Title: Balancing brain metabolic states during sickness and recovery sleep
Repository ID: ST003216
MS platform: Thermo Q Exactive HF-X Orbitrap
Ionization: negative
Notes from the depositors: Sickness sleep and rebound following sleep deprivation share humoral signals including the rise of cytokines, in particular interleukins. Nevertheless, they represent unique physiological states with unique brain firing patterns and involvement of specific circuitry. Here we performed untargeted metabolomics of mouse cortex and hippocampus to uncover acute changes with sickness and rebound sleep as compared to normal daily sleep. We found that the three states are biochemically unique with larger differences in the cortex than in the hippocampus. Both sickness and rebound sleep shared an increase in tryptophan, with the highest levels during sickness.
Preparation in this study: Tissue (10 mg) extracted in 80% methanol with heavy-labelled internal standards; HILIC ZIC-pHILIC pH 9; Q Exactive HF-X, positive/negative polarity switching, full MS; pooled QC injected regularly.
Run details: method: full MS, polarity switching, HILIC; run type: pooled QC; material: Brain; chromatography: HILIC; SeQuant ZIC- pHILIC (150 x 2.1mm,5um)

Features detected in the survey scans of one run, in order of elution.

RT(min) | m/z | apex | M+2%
2.97 | 145.087 | 4.6e5 | -
2.97 | 141.056 | 4.5e5 | -
2.97 | 136.040 | 4.5e5 | -
2.97 | 187.097 | 4.5e5 | -
2.97 | 316.140 | 4.4e5 | -
2.97 | 145.014 | 4.1e5 | -
2.97 | 187.062 | 4.1e5 | -
2.97 | 185.082 | 4.0e5 | -
2.97 | 201.077 | 3.9e5 | -
2.97 | 185.045 | 3.8e5 | -
2.97 | 99.045 | 3.7e5 | -
2.97 | 201.113 | 3.4e5 | -
2.97 | 156.030 | 3.4e5 | -
2.97 | 203.093 | 3.3e5 | -
2.97 | 127.051 | 3.2e5 | -
2.97 | 322.106 | 3.0e5 | -
2.97 | 110.025 | 3.0e5 | -
2.97 | 152.072 | 3.0e5 | -
2.97 | 152.996 | 2.9e5 | -
2.97 | 159.030 | 2.9e5 | -
2.97 | 127.040 | 2.9e5 | -
2.98 | 152.535 | 2.9e6 | -
2.98 | 130.051 | 2.5e6 | -
2.98 | 306.076 | 1.2e6 | -
2.98 | 151.051 | 1.2e6 | -
2.98 | 112.040 | 3.9e5 | -
2.98 | 103.999 | 3.2e5 | -
2.98 | 147.030 | 2.9e5 | -
3.00 | 115.076 | 4.1e6 | -
3.00 | 432.181 | 1.0e6 | -
3.02 | 378.241 | 1.6e6 | -
3.02 | 917.982 | 3.8e5 | -
3.02 | 376.226 | 3.5e5 | -
3.06 | 76.970 | 5.8e5 | -
3.08 | 143.108 | 3.2e6 | -
3.08 | 109.041 | 2.4e6 | -
3.08 | 82.030 | 4.4e5 | -
3.08 | 97.041 | 3.9e5 | -
3.10 | 91.029 | 2.2e6 | -
3.10 | 73.029 | 1.7e6 | -
3.11 | 128.035 | 3.3e6 | -
3.13 | 89.017 | 3.3e6 | -
3.13 | 89.032 | 9.8e5 | -
3.15 | 187.042 | 1.7e6 | -
3.17 | 138.019 | 3.2e6 | -
3.17 | 85.029 | 1.0e6 | -
3.19 | 93.034 | 3.6e6 | -
3.19 | 87.045 | 3.3e6 | -
3.19 | 143.107 | 2.7e6 | -
3.19 | 146.082 | 3.9e5 | -
3.19 | 221.030 | 3.4e5 | -
3.21 | 115.076 | 4.5e6 | -
3.23 | 187.042 | 2.8e6 | -
3.25 | 103.040 | 2.3e6 | -
3.25 | 107.036 | 1.4e6 | -
3.25 | 132.056 | 1.0e6 | -
3.25 | 91.030 | 9.5e5 | -
3.25 | 120.056 | 7.4e5 | -
3.25 | 92.025 | 6.1e5 | -
3.25 | 121.052 | 4.9e5 | -
3.25 | 163.063 | 4.8e5 | -
3.25 | 105.046 | 4.4e5 | -
3.25 | 150.989 | 3.6e5 | -
3.25 | 309.112 | 3.3e5 | -
3.26 | 157.123 | 4.1e6 | -
3.26 | 129.019 | 3.4e6 | -
3.26 | 128.035 | 3.3e6 | 13
3.26 | 138.019 | 3.0e6 | -
3.26 | 168.999 | 1.5e6 | -
3.26 | 89.009 | 8.4e5 | -
3.28 | 129.092 | 2.4e6 | -
3.30 | 353.145 | 7.6e5 | -
3.30 | 89.039 | 7.6e5 | -
3.32 | 121.029 | 3.7e6 | -
3.32 | 90.030 | 5.0e5 | -
3.32 | 89.033 | 4.6e5 | -
3.34 | 111.020 | 2.8e6 | -
3.38 | 106.041 | 4.5e6 | -
3.38 | 109.040 | 8.5e5 | -
3.43 | 115.076 | 4.5e6 | -
3.43 | 273.076 | 7.3e5 | -
3.47 | 236.005 | 9.5e5 | -
3.47 | 156.963 | 4.8e5 | -
3.47 | 94.990 | 3.6e5 | -
3.47 | 198.954 | 3.1e5 | -
3.49 | 87.009 | 3.1e6 | -
3.53 | 87.045 | 3.5e6 | -
3.53 | 163.061 | 4.6e5 | -
3.56 | 89.269 | 1.7e6 | -
3.56 | 179.056 | 7.8e5 | -
3.58 | 263.041 | 5.3e5 | -
3.58 | 270.975 | 4.3e5 | -
3.60 | 87.009 | 4.2e6 | -
3.60 | 88.780 | 1.7e6 | -
3.60 | 71.014 | 1.1e6 | -
3.60 | 107.036 | 9.6e5 | -
3.60 | 145.051 | 7.1e5 | -
3.60 | 377.041 | 6.0e5 | -
3.60 | 88.597 | 3.1e5 | -
3.62 | 289.037 | 7.1e5 | -
3.62 | 160.061 | 6.5e5 | -
3.64 | 89.009 | 2.1e6 | -
3.66 | 288.986 | 3.7e5 | -
3.68 | 178.018 | 1.2e6 | -
3.68 | 223.119 | 5.3e5 | -
3.70 | 121.029 | 4.2e6 | -
3.70 | 129.092 | 2.2e6 | -
3.71 | 138.019 | 3.1e6 | -
3.71 | 134.047 | 3.1e6 | -
3.71 | 191.020 | 3.0e6 | -
3.77 | 73.029 | 2.3e6 | -
3.79 | 129.019 | 4.5e6 | -
3.79 | 143.108 | 3.3e6 | -
3.79 | 129.092 | 2.5e6 | -
3.79 | 89.031 | 2.0e6 | -
3.79 | 125.024 | 3.2e5 | -
3.81 | 121.029 | 4.2e6 | -
3.81 | 93.034 | 3.8e6 | -
3.83 | 157.123 | 4.3e6 | -
3.83 | 89.031 | 1.1e6 | -
3.85 | 87.045 | 3.6e6 | -
3.85 | 103.040 | 3.1e6 | -
3.85 | 73.029 | 2.3e6 | -
3.85 | 83.025 | 1.5e6 | -
3.85 | 109.041 | 1.3e6 | -
3.85 | 91.030 | 7.8e5 | -
3.85 | 145.052 | 5.1e5 | -
3.85 | 163.062 | 4.1e5 | -
3.86 | 115.040 | 9.0e5 | -
3.90 | 101.061 | 4.5e6 | -
3.90 | 107.036 | 1.0e6 | -
3.92 | 73.029 | 2.2e6 | -
3.92 | 239.044 | 1.2e6 | -
3.94 | 119.035 | 5.6e5 | -
3.94 | 91.030 | 5.6e5 | -
3.94 | 163.062 | 4.1e5 | -
3.94 | 130.041 | 3.2e5 | -
3.96 | 174.041 | 2.2e6 | -
3.96 | 187.042 | 1.6e6 | -
3.96 | 132.057 | 6.2e5 | -
3.96 | 76.970 | 5.6e5 | -
3.98 | 107.036 | 1.1e6 | -
4.00 | 121.029 | 4.2e6 | -
4.00 | 143.108 | 3.5e6 | -
4.00 | 129.092 | 2.5e6 | -
4.00 | 169.017 | 1.8e6 | 4
4.00 | 85.029 | 1.3e6 | -
4.00 | 115.040 | 8.6e5 | -
4.01 | 101.061 | 4.4e6 | -
4.01 | 93.034 | 3.9e6 | -
4.01 | 138.020 | 3.4e6 | -
4.01 | 219.175 | 3.3e6 | -
4.01 | 96.969 | 1.8e6 | -
4.01 | 84.009 | 1.2e6 | -
4.01 | 166.994 | 1.2e6 | -
4.01 | 417.117 | 5.9e5 | -
4.03 | 448.040 | 7.4e5 | 11
4.07 | 533.186 | 2.9e6 | 4
4.07 | 477.177 | 1.1e6 | -
4.09 | 135.044 | 2.2e6 | -
4.09 | 107.036 | 1.8e6 | -
4.09 | 541.172 | 1.7e6 | -
4.09 | 166.993 | 1.1e6 | -
4.09 | 134.034 | 9.1e5 | -
4.09 | 91.030 | 7.4e5 | -
4.09 | 92.025 | 7.0e5 | -
4.09 | 288.071 | 6.4e5 | -
4.09 | 540.176 | 5.1e5 | -
4.09 | 163.062 | 4.4e5 | -
4.09 | 111.056 | 4.1e5 | -
4.09 | 134.051 | 4.0e5 | -
4.09 | 81.046 | 3.5e5 | -
4.09 | 133.052 | 3.1e5 | -
4.11 | 73.029 | 2.1e6 | -
4.11 | 134.050 | 8.0e5 | -
4.15 | 138.019 | 3.4e6 | -
4.15 | 134.059 | 7.5e5 | -
4.16 | 255.233 | 3.4e6 | -
4.16 | 152.002 | 1.2e6 | -
4.16 | 107.037 | 8.6e5 | -
4.16 | 131.035 | 3.2e5 | -
4.18 | 121.029 | 4.3e6 | -
4.18 | 143.108 | 3.6e6 | -
4.18 | 73.029 | 2.2e6 | -
4.18 | 96.970 | 1.9e6 | -
4.18 | 84.009 | 1.4e6 | -
4.18 | 93.001 | 1.2e6 | -
4.18 | 115.040 | 1.0e6 | -
4.18 | 466.102 | 7.3e5 | -
4.18 | 140.986 | 3.9e5 | -
4.20 | 85.029 | 1.3e6 | -
4.20 | 134.035 | 6.8e5 | -
4.20 | 134.060 | 4.8e5 | -
4.22 | 166.994 | 1.2e6 | -
4.22 | 76.970 | 5.9e5 | -
4.30 | 128.035 | 4.1e6 | -
4.30 | 96.977 | 4.3e5 | -
4.30 | 372.970 | 4.1e5 | -
4.31 | 84.009 | 1.3e6 | -
4.31 | 116.035 | 6.4e5 | -
4.31 | 294.993 | 6.0e5 | -
4.33 | 143.108 | 3.5e6 | -
4.33 | 112.052 | 3.3e6 | -
4.33 | 315.085 | 1.1e6 | -
4.33 | 76.970 | 5.8e5 | -
4.33 | 124.051 | 4.9e5 | -
4.35 | 121.029 | 4.0e6 | -
4.35 | 285.074 | 1.3e6 | -
4.35 | 166.993 | 1.1e6 | -
4.35 | 91.030 | 1.0e6 | -
4.35 | 132.057 | 9.0e5 | -
4.35 | 120.057 | 6.0e5 | -
4.35 | 145.052 | 5.9e5 | -
4.35 | 130.041 | 5.2e5 | -
4.35 | 121.052 | 5.2e5 | -
4.35 | 148.051 | 5.1e5 | -
4.35 | 107.044 | 4.9e5 | -
4.35 | 105.046 | 4.2e5 | -
4.35 | 150.067 | 4.2e5 | -
4.35 | 118.041 | 3.6e5 | -
4.35 | 147.068 | 3.3e5 | -
4.39 | 83.025 | 1.5e6 | -
4.39 | 82.041 | 6.9e5 | -
4.39 | 163.062 | 4.6e5 | -
4.39 | 97.041 | 2.9e5 | -
4.41 | 255.233 | 3.3e6 | -
4.47 | 101.061 | 4.4e6 | -
4.47 | 143.108 | 3.5e6 | -
4.47 | 147.030 | 3.6e5 | -
4.47 | 72.993 | 3.4e5 | -
4.48 | 138.019 | 3.4e6 | -
4.48 | 130.041 | 4.8e5 | -
4.50 | 129.092 | 2.6e6 | -
4.50 | 96.970 | 1.7e6 | -
4.50 | 117.056 | 3.1e5 | -
4.52 | 124.991 | 4.3e6 | -
4.52 | 219.175 | 3.5e6 | -
4.52 | 85.029 | 2.3e6 | -
4.52 | 239.040 | 1.3e6 | -
4.52 | 335.079 | 7.9e5 | -
4.52 | 95.980 | 7.5e5 | -
4.52 | 155.010 | 5.4e5 | -
4.56 | 423.185 | 4.6e5 | -
4.56 | 171.043 | 4.2e5 | -
4.56 | 279.163 | 3.4e5 | -
4.58 | 101.061 | 4.2e6 | -
4.58 | 85.029 | 2.7e6 | -
4.58 | 135.079 | 1.1e6 | -
4.58 | 383.099 | 3.0e5 | -
4.60 | 109.041 | 1.4e6 | -
4.60 | 107.036 | 1.2e6 | -
4.60 | 126.987 | 1.1e6 | -
4.60 | 71.014 | 9.5e5 | -
4.60 | 132.057 | 7.3e5 | -
4.60 | 120.057 | 5.8e5 | -
4.60 | 163.062 | 5.3e5 | -
4.60 | 145.052 | 4.8e5 | -
4.60 | 133.052 | 4.4e5 | -
4.60 | 177.022 | 4.3e5 | -
4.60 | 148.052 | 4.1e5 | -
4.60 | 354.140 | 3.8e5 | -
4.60 | 150.067 | 3.6e5 | -
4.60 | 238.043 | 3.5e5 | -
4.62 | 69.034 | 1.8e6 | -
4.62 | 122.036 | 3.5e5 | -
4.63 | 278.129 | 1.3e6 | 44
4.63 | 135.054 | 1.2e6 | -
4.63 | 135.079 | 1.0e6 | -
4.63 | 179.056 | 9.7e5 | -
4.63 | 271.140 | 3.2e5 | -
4.65 | 143.108 | 3.5e6 | -
4.65 | 85.029 | 2.9e6 | 3
4.65 | 103.040 | 9.1e5 | -
4.65 | 181.072 | 5.7e5 | -
4.65 | 239.140 | 4.2e5 | -
4.67 | 134.049 | 1.3e6 | -
4.67 | 253.129 | 7.9e5 | -
4.69 | 79.957 | 6.5e5 | -
4.69 | 125.991 | 5.9e5 | -
4.69 | 195.087 | 3.1e5 | -
4.71 | 101.061 | 4.5e6 | -
4.71 | 255.233 | 3.2e6 | -
4.71 | 129.092 | 2.8e6 | -
4.71 | 123.022 | 5.7e5 | -
4.71 | 405.124 | 4.0e5 | -
4.71 | 299.007 | 3.1e5 | -
4.73 | 121.029 | 4.3e6 | -
4.73 | 73.029 | 2.2e6 | -
4.73 | 96.969 | 2.0e6 | -
4.73 | 161.063 | 5.5e5 | -
4.73 | 106.981 | 4.7e5 | -
4.73 | 372.105 | 4.5e5 | -
4.75 | 79.957 | 7.0e5 | -
4.77 | 135.078 | 7.2e5 | -
4.77 | 144.030 | 5.9e5 | -
4.77 | 387.121 | 4.9e5 | -
4.77 | 125.003 | 4.5e5 | -
4.78 | 143.108 | 3.7e6 | -
4.78 | 115.040 | 9.6e5 | -
4.78 | 135.054 | 5.3e5 | -
4.78 | 317.018 | 4.8e5 | -
4.78 | 135.070 | 4.4e5 | -
4.78 | 315.003 | 3.8e5 | -
4.80 | 336.079 | 7.9e5 | -
4.80 | 135.070 | 4.3e5 | -
4.80 | 112.023 | 4.3e5 | -
4.80 | 124.994 | 3.1e5 | -
4.82 | 138.019 | 3.5e6 | -
4.82 | 369.061 | 3.1e6 | 5
4.82 | 82.030 | 3.2e5 | -
4.82 | 107.044 | 3.1e5 | -
4.84 | 96.977 | 3.6e5 | -
4.86 | 123.022 | 4.4e5 | -
4.86 | 125.003 | 3.4e5 | -
4.88 | 121.029 | 4.1e6 | -
4.88 | 112.985 | 8.6e5 | -
4.88 | 110.025 | 7.7e5 | -
4.88 | 152.035 | 6.6e5 | -
4.88 | 454.150 | 6.4e5 | -
4.88 | 119.035 | 5.3e5 | -
4.88 | 135.031 | 4.9e5 | -
4.90 | 73.029 | 2.2e6 | -
4.93 | 121.052 | 4.1e5 | -
4.93 | 163.062 | 3.3e5 | -
4.99 | 96.970 | 1.8e6 | -
4.99 | 146.046 | 9.6e5 | -
4.99 | 76.970 | 6.3e5 | -
4.99 | 245.078 | 4.9e5 | -
5.01 | 121.029 | 4.3e6 | -
5.03 | 219.175 | 3.6e6 | -
5.07 | 93.034 | 4.0e6 | -
5.07 | 255.233 | 3.4e6 | -
5.07 | 328.045 | 2.8e6 | -
5.09 | 165.075 | 6.2e5 | -
5.12 | 106.041 | 2.8e6 | -
5.12 | 346.119 | 4.0e5 | -
5.12 | 329.048 | 2.9e5 | -
5.14 | 173.095 | 8.4e5 | -
5.16 | 130.041 | 4.8e5 | -
5.18 | 146.046 | 2.2e6 | -
5.18 | 75.009 | 1.1e6 | -
5.18 | 187.072 | 6.5e5 | -
5.18 | 322.114 | 5.4e5 | -
5.20 | 174.102 | 3.0e5 | -
5.22 | 121.029 | 4.2e6 | -
5.22 | 193.072 | 1.3e6 | -
5.22 | 189.040 | 1.0e6 | -
5.22 | 147.045 | 2.9e5 | -
5.24 | 173.095 | 1.3e6 | -
5.24 | 156.075 | 3.6e5 | -
5.27 | 146.046 | 1.9e6 | 30
5.27 | 109.041 | 1.8e6 | -
5.27 | 107.036 | 1.4e6 | -
5.27 | 166.994 | 1.2e6 | -
5.27 | 132.057 | 1.1e6 | -
5.27 | 91.030 | 1.1e6 | -
5.27 | 163.062 | 7.2e5 | -
5.27 | 120.057 | 7.1e5 | -
5.27 | 145.052 | 6.4e5 | -
5.27 | 130.041 | 6.0e5 | -
5.27 | 121.052 | 5.7e5 | -
5.27 | 105.046 | 5.6e5 | -
5.27 | 107.044 | 5.3e5 | -
5.27 | 110.036 | 5.1e5 | -
5.27 | 133.052 | 5.1e5 | -
5.27 | 134.036 | 4.4e5 | -
5.27 | 122.036 | 3.8e5 | -
5.27 | 118.041 | 3.8e5 | -
5.27 | 147.068 | 3.7e5 | -
5.27 | 131.036 | 3.6e5 | -
5.31 | 217.083 | 2.1e6 | -
5.33 | 143.108 | 3.3e6 | -
5.33 | 189.040 | 1.1e6 | -
5.33 | 76.970 | 6.2e5 | -
5.35 | 235.082 | 1.3e6 | -
5.35 | 115.040 | 8.6e5 | -
5.35 | 107.036 | 8.6e5 | -
5.35 | 121.052 | 4.5e5 | -
5.39 | 101.061 | 4.3e6 | -
5.39 | 85.029 | 1.3e6 | -
5.44 | 138.020 | 3.4e6 | -
5.46 | 143.108 | 3.4e6 | -
5.50 | 107.036 | 1.1e6 | -
5.50 | 132.057 | 8.3e5 | -
5.50 | 123.056 | 5.8e5 | -
5.50 | 121.052 | 4.9e5 | -
5.50 | 148.052 | 4.3e5 | -
5.50 | 133.052 | 4.1e5 | -
5.50 | 136.051 | 4.1e5 | -
5.50 | 145.052 | 3.8e5 | -
5.50 | 163.062 | 3.7e5 | -
5.50 | 120.057 | 3.6e5 | -
5.54 | 135.066 | 6.4e5 | -
5.54 | 94.990 | 3.1e5 | -
5.56 | 168.050 | 6.1e5 | -
5.58 | 101.061 | 4.2e6 | -
5.58 | 187.072 | 2.5e6 | -
5.58 | 147.030 | 4.3e5 | -
5.60 | 96.969 | 1.8e6 | -
5.63 | 82.041 | 2.9e5 | -
